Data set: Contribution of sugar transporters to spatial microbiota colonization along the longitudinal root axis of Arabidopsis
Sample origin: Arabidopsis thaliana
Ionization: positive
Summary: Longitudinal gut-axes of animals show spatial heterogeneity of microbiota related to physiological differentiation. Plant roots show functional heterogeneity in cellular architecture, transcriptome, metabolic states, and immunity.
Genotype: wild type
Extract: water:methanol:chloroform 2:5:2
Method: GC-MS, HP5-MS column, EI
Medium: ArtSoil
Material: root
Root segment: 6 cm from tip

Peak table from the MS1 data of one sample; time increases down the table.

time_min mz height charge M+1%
21.29 313.101 3.0e3 - -
21.29 69.029 2.9e3 - -
21.29 317.128 2.9e3 - -
21.30 131.034 8.2e3 - -
21.30 220.091 7.0e3 - -
21.30 271.105 6.3e3 - -
21.30 229.100 5.6e3 - -
21.30 245.099 3.3e3 - -
21.30 107.046 3.2e3 - -
21.35 219.096 3.8e3 - -
21.36 327.016 7.5e3 1 33
21.36 284.040 3.9e3 - -
21.36 295.094 2.4e4 1 32
21.36 415.026 1.5e4 1 40
21.36 369.110 1.4e4 1 36
21.36 400.976 1.2e4 1 42
21.36 326.959 1.2e4 - -
21.36 324.980 9.8e3 1 30
21.36 209.024 9.7e3 1 18
21.36 265.016 8.1e3 1 26
21.36 398.995 6.0e3 1 41
21.36 339.029 4.6e3 - -
21.36 474.992 4.4e3 1 49
21.36 225.040 3.9e3 - -
21.36 433.072 3.5e3 1 23
21.36 534.957 3.5e3 1 48
21.36 219.092 3.5e3 - -
21.36 299.062 2.9e3 1 28
21.36 266.995 1.6e4 1 26
21.36 577.109 5.6e3 1 59
21.36 279.063 4.9e3 - -
21.36 460.942 4.6e3 1 45
21.36 207.149 3.4e3 - -
21.36 413.044 3.4e3 - -
21.37 489.045 3.9e3 - -
21.41 192.986 3.0e3 - -
21.45 266.999 4.0e3 - -
21.50 297.109 9.4e3 1 24
21.50 343.018 3.0e3 - -
21.50 77.035 2.4e4 - -
21.50 361.155 2.4e4 1 33
21.50 105.031 2.0e4 - -
21.50 149.048 1.8e4 - -
21.50 159.044 1.7e4 1 14
21.50 133.010 1.4e4 - -
21.50 319.145 1.4e4 1 32
21.50 243.110 1.2e4 1 26
21.50 331.145 1.2e4 - -
21.50 157.062 7.5e3 - -
21.50 203.084 7.3e3 - -
21.50 233.094 6.6e3 - -
21.50 231.087 6.4e3 - -
21.50 220.091 6.1e3 - -
21.50 119.044 5.8e3 - -
21.50 173.057 5.3e3 1 17
21.50 333.146 5.1e3 1 37
21.50 107.046 5.1e3 - -
21.50 229.099 4.9e3 - -
21.50 116.027 4.4e3 - -
21.50 317.130 4.0e3 - -
21.50 103.017 4.0e3 - -
21.50 101.036 3.8e3 - -
21.50 101.002 3.5e3 - -
21.50 106.037 3.4e3 - -
21.50 67.052 3.2e3 - -
21.50 109.060 3.0e3 - -
21.50 150.047 3.0e3 - -
21.50 232.088 2.9e3 - -
21.50 175.049 2.9e3 - -
21.51 137.055 2.8e4 1 18
21.51 129.066 2.6e4 - -
21.51 91.051 1.8e4 1 11
21.51 129.032 1.8e4 - -
21.51 305.132 1.6e4 1 35
21.51 103.053 1.6e4 1 12
21.51 117.033 1.5e4 1 13
21.51 169.063 1.5e4 1 22
21.51 139.070 1.4e4 1 12
21.51 133.042 1.1e4 - -
21.51 89.039 9.3e3 1 10
21.51 131.034 9.0e3 - -
21.51 143.049 8.9e3 1 18
21.51 271.106 8.4e3 1 24
21.51 93.066 8.3e3 - -
21.51 332.150 5.9e3 - -
21.51 291.116 4.6e3 1 30
21.51 130.061 3.8e3 - -
21.51 345.128 3.7e3 - -
21.51 273.096 3.4e3 1 23
21.51 183.056 3.0e3 1 22
21.51 257.107 1.1e4 1 20
21.51 81.031 4.0e3 - -
21.51 69.029 3.0e3 - -
21.51 433.192 8.2e3 1 41
21.51 318.138 5.1e3 - -
21.51 289.119 5.0e3 - -
21.51 230.105 4.9e3 - -
21.51 245.096 3.4e3 - -
21.52 593.242 4.7e3 1 61
21.56 192.990 3.2e3 - -
21.57 297.105 6.1e3 1 25
21.57 179.062 5.2e3 - -
21.59 266.998 4.2e3 - -
21.63 217.087 2.0e4 - -
21.63 133.009 6.6e3 - -
21.63 254.010 3.8e3 - -
21.66 355.060 5.2e3 - -
21.67 117.032 3.9e3 - -
21.67 192.987 3.2e3 - -
21.67 133.010 5.9e3 - -
21.69 218.093 5.0e3 - -
21.72 217.081 1.5e4 - -
21.73 221.077 7.5e3 - -
21.73 218.090 4.0e3 - -
21.73 295.092 3.1e3 1 30
21.76 192.988 3.5e3 - -
21.78 328.023 3.0e3 - -
21.82 192.991 3.3e3 - -
21.84 117.034 9.6e3 - -
21.84 143.050 5.1e3 - -
21.84 89.038 4.5e3 1 14
21.84 257.093 3.9e3 1 28
21.84 81.031 3.6e3 - -
21.84 327.142 3.4e3 - -
21.84 241.099 3.0e3 - -
21.84 271.109 3.0e4 1 23
21.84 129.066 2.3e4 - -
21.84 129.032 1.7e4 - -
21.84 103.053 1.4e4 1 13
21.84 309.124 1.4e4 1 25
21.84 331.146 1.2e4 1 36
21.84 133.011 1.1e4 - -
21.84 319.145 1.0e4 1 35
21.84 232.088 1.0e4 - -
21.84 189.070 1.0e4 - -
21.84 131.038 9.3e3 - -
21.84 293.127 9.3e3 - -
21.84 234.099 8.6e3 - -
21.84 305.132 8.3e3 - -
21.84 221.082 8.2e3 1 24
21.84 133.044 7.3e3 - -
21.84 245.103 6.7e3 1 26
21.84 229.101 6.5e3 - -
21.84 235.105 6.2e3 - -
21.84 294.111 5.9e3 - -
21.84 157.064 5.8e3 - -
21.84 231.087 5.5e3 - -
21.84 203.082 5.3e3 - -
21.84 155.062 4.7e3 - -
21.84 333.157 4.4e3 1 30
21.84 162.062 3.6e3 - -
21.84 119.042 3.5e3 - -
21.84 343.021 3.3e3 - -
21.84 345.124 3.0e3 - -
21.85 319.147 9.8e3 - -
21.85 236.114 7.4e3 - -
21.85 233.091 3.8e3 - -
21.85 255.008 3.3e3 - -
21.85 227.171 5.7e3 - -
21.85 407.265 3.8e3 1 39
21.87 266.999 4.8e3 - -
21.88 192.991 3.3e3 - -
21.88 293.132 3.1e3 1 32
21.88 343.142 3.1e3 - -
21.88 433.194 1.1e4 1 40
21.88 230.108 7.9e3 - -
21.88 318.140 5.4e3 - -
21.88 192.085 5.3e3 - -
21.88 133.041 4.7e3 - -
21.88 219.092 4.4e3 1 24
21.88 306.134 3.6e3 - -
21.88 231.105 2.9e3 - -
21.89 265.099 4.1e3 1 27
21.89 523.242 3.5e3 1 49
21.89 255.010 3.0e3 - -
21.94 133.013 6.9e3 - -
21.96 133.009 6.0e3 - -
21.99 218.091 4.0e3 - -
22.00 343.020 3.3e3 - -
22.01 255.011 3.0e3 - -
22.02 133.013 6.8e3 - -
22.03 354.157 4.9e3 - -
22.04 265.012 6.1e3 - -
22.04 370.111 3.0e3 - -
22.04 503.092 1.9e4 1 45
22.04 295.094 1.1e4 1 31
22.04 266.998 1.0e4 - -
22.04 415.026 8.3e3 1 38
22.04 369.111 7.1e3 - -
22.04 343.014 6.7e3 - -
22.04 400.977 6.5e3 1 39
22.04 225.037 3.4e3 - -
22.04 207.153 3.3e3 - -
22.04 281.187 3.2e3 - -
22.05 398.995 3.4e3 1 40
22.05 192.991 4.1e3 - -
22.07 118.995 3.7e3 - -
22.07 231.087 7.6e3 - -
22.07 227.120 3.9e3 - -
22.07 241.100 3.6e3 - -
